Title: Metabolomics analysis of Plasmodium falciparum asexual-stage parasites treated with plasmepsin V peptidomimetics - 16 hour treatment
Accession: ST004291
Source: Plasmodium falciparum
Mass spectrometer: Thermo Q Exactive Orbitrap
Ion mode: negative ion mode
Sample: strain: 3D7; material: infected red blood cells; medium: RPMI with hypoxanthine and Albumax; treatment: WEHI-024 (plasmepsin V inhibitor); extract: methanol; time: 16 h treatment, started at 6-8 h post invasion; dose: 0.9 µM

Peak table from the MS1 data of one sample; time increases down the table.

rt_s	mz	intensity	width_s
940	335.870	6.3e4	10
940	417.815	5.9e4	10
940	693.622	5.8e4	13
941	118.964	2.2e5	92
941	141.991	1.5e5	9
941	379.859	1.5e5	14
941	239.863	1.4e5	53
941	341.904	1.1e5	12
941	90.971	1.0e5	18
942	738.642	2.2e5	49
942	236.886	1.5e5	48
942	890.466	9.8e4	23
942	160.976	9.8e4	8
942	235.170	5.5e4	5
943	838.600	1.2e5	29
943	354.827	1.1e5	27
943	130.087	8.6e4	12
943	740.641	6.6e4	5
943	502.771	5.8e4	14
944	229.012	2.4e5	17
944	624.666	1.2e5	14
944	236.893	7.6e4	11
944	677.644	7.2e4	17
944	202.901	5.6e4	31
945	650.598	2.3e5	43
945	160.923	1.4e5	4
945	750.557	1.3e5	33
945	505.729	1.2e5	10
945	756.622	7.0e4	9
945	774.602	1.9e5	12
945	706.643	9.9e4	10
945	888.470	9.0e4	14
945	816.553	7.8e4	8
945	716.596	5.9e4	29
946	487.751	1.3e5	7
946	656.664	1.3e5	20
946	724.623	7.9e4	8
946	813.555	6.8e4	8
946	483.184	6.6e4	14
946	806.601	6.4e4	13
